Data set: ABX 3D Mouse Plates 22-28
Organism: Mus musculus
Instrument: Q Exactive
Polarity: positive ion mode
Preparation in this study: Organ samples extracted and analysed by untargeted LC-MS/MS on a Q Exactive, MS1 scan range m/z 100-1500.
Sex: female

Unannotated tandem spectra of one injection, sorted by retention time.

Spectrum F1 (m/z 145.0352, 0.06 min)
60.9869; 1.0 | 62.9294; 1.3 | 78.9971; 1.0 | 84.9598; 12.2 | 97.0075; 6.1 | 103.9553; 1.3 | 104.0088; 3.3 | 121.9663; 10.5 | 122.0192; 100.0 | 126.9552; 1.4.

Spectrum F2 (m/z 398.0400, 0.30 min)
126.0217; 3.7 | 130.0502; 2.2 | 136.0618; 2.5 | 147.0766; 2.0 | 147.1126; 1.1 | 148.0039; 100.0 | 148.0602; 6.4 | 166.0017; 2.6 | 181.9788; 2.1 | 184.0122; 2.8 | 191.0335; 1.8 | 209.0431; 1.1 | 250.0930; 2.5 | 273.0054; 24.8 | 274.0082; 2.2 | 291.0162; 42.2 | 292.0178; 3.4 | 299.8991; 1.9 | 300.0085; 4.9 | 314.0304; 1.9.

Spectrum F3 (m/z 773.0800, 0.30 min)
63.9569; 1.3 | 147.0763; 1.8 | 147.1138; 1.6 | 148.0038; 100.0 | 251.0364; 2.3 | 273.0182; 32.7 | 310.0708; 1.8 | 398.0330; 23.2 | 423.3098; 1.7 | 523.0437; 2.0 | 550.9196; 1.8.

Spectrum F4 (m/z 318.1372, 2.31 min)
138.0222; 34.5 | 152.0377; 5.8 | 318.1368; 100.0.

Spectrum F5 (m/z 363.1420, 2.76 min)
74.0316; 5.9 | 97.0632; 6.6 | 132.1364; 6.7 | 162.9128; 7.2 | 192.8728; 6.8 | 216.2501; 7.1 | 232.8553; 6.8 | 237.0261; 7.0 | 304.1059; 7.7 | 363.1402; 100.0.

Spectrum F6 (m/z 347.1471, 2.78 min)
53.0556; 5.1 | 57.9401; 5.4 | 109.1311; 5.7 | 136.0618; 100.0 | 179.0699; 6.6 | 347.1462; 81.3.

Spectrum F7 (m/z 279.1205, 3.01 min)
62.0690; 5.8 | 71.0088; 5.8 | 80.9482; 7.6 | 89.1119; 5.5 | 93.8849; 6.4 | 95.0858; 6.8 | 110.8485; 7.2 | 110.8822; 5.8 | 210.0903; 6.7 | 247.0948; 15.1 | 279.1202; 100.0.

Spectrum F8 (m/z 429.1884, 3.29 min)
84.0445; 1.7 | 86.0962; 1.3 | 123.0804; 89.0 | 155.0524; 5.0 | 179.0482; 5.6 | 181.0682; 8.1 | 233.0789; 1.5 | 284.0936; 1.3 | 355.1346; 1.5 | 411.1782; 1.6 | 429.1882; 100.0.

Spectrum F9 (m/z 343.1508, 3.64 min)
71.0002; 5.8 | 86.0963; 7.8 | 104.1069; 11.3 | 184.0727; 12.9 | 221.8436; 6.3 | 343.1515; 100.0.

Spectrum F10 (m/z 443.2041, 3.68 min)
59.9257; 80.9 | 78.9009; 98.2 | 162.1266; 86.1 | 168.8684; 83.5 | 196.9072; 92.2 | 214.2561; 95.9 | 216.8349; 100.0 | 248.2809; 97.1 | 305.2651; 99.7.

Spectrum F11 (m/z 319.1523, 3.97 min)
50.0051; 5.1 | 58.0137; 5.4 | 79.0544; 6.1 | 90.1202; 6.1 | 109.0651; 6.5 | 115.8579; 7.7 | 139.0018; 7.0 | 139.9232; 6.4 | 143.0684; 7.1 | 206.9287; 13.3 | 209.8873; 7.6 | 319.1511; 100.0.

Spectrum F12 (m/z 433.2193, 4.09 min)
60.0816; 4.9 | 182.8009; 7.7 | 395.3217; 6.4 | 433.2188; 100.0.

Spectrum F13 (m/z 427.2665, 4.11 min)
106.0386; 0.6 | 136.0618; 0.8 | 228.2080; 0.5 | 269.1356; 0.6 | 427.2663; 100.0.

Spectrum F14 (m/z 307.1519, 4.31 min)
53.9191; 4.3 | 88.0035; 5.7 | 104.1071; 13.6 | 184.0739; 13.1 | 307.1513; 100.0.

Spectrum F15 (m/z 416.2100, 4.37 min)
57.0607; 6.1 | 61.8985; 6.2 | 301.2917; 6.8 | 416.2128; 100.0.

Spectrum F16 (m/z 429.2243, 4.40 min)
271.2102; 48.4 | 273.8176; 59.8 | 349.8713; 61.8 | 369.1957; 100.0.

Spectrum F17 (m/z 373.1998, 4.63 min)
55.0182; 4.5 | 79.0543; 7.9 | 81.0702; 10.9 | 83.0494; 6.3 | 91.0543; 7.1 | 93.0700; 9.0 | 109.0649; 7.0 | 117.0695; 9.9 | 127.0752; 7.1 | 131.0858; 10.2 | 159.0811; 7.6 | 166.1092; 6.8 | 201.1290; 7.1 | 266.7989; 6.4 | 373.1985; 100.0.

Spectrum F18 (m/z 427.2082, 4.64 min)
62.9179; 1.4 | 320.3426; 2.2 | 427.2088; 100.0.

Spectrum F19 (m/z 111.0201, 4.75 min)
55.0183; 1.5 | 55.0547; 5.3 | 56.9651; 4.3 | 67.0545; 1.9 | 69.0450; 1.4 | 69.9341; 1.3 | 70.0654; 2.2 | 70.9421; 33.1 | 70.9582; 4.5 | 72.9373; 1.8 | 77.9989; 12.6 | 78.9991; 4.8 | 79.0180; 2.0 | 81.0698; 1.2 | 83.0490; 1.2 | 83.0604; 2.0 | 87.0041; 62.7 | 88.0043; 100.0 | 88.9524; 9.3 | 89.0019; 22.3 | 90.9477; 1.0 | 93.0445; 1.9 | 93.0700; 2.3 | 96.0093; 2.2 | 97.0095; 44.1 | 98.0070; 9.2 | 106.0149; 1.5.

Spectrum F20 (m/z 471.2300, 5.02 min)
147.9608; 6.4 | 184.0733; 14.9 | 279.9305; 6.7 | 333.1734; 11.4 | 471.2359; 100.0.

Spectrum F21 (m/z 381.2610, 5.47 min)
75.9432; 2.1 | 208.9116; 2.6 | 225.2355; 2.2 | 381.2622; 100.0.

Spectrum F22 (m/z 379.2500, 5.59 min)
52.9115; 4.6 | 81.0701; 7.2 | 83.0857; 7.2 | 267.9150; 5.9 | 379.2453; 100.0.

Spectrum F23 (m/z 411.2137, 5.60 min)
86.0964; 3.8 | 136.9312; 2.6 | 184.0743; 3.5 | 304.8351; 3.0 | 411.2142; 100.0.

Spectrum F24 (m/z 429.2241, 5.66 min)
79.8939; 2.1 | 100.9455; 2.4 | 184.0733; 12.5 | 279.0831; 4.5 | 412.3379; 3.0 | 415.0260; 3.1 | 429.2233; 100.0.

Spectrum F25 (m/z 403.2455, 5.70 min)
85.1099; 5.5 | 105.0697; 5.5 | 174.0092; 6.5 | 184.0735; 10.1 | 299.2694; 6.0 | 372.2307; 9.2 | 403.2452; 100.0.

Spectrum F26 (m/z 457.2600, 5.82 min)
86.0963; 10.3 | 106.0104; 6.0 | 112.9743; 5.3 | 184.0734; 52.0 | 224.2741; 6.2 | 382.0972; 6.9 | 392.9746; 6.9 | 457.2567; 100.0.

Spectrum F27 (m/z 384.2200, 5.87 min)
97.8688; 8.4 | 177.0442; 9.6 | 184.0729; 59.6 | 287.8551; 9.4 | 384.2229; 100.0.

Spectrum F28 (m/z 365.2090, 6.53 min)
56.9654; 2.5 | 78.9946; 1.7 | 81.0701; 2.9 | 86.0967; 3.7 | 184.0736; 4.0 | 266.2842; 4.5 | 365.2088; 100.0.

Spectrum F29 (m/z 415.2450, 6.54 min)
67.9754; 1.9 | 86.0965; 12.4 | 184.0732; 19.3 | 385.7911; 2.7 | 415.2461; 100.0.

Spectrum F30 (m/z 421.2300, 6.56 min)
86.0965; 4.2 | 92.8851; 1.9 | 124.9996; 2.3 | 141.0889; 2.3 | 146.9816; 41.9 | 184.0735; 21.9 | 196.9207; 2.1 | 197.1565; 1.9 | 203.0439; 4.0 | 221.0548; 13.5 | 320.7005; 2.0 | 321.1439; 34.7 | 421.2328; 100.0.
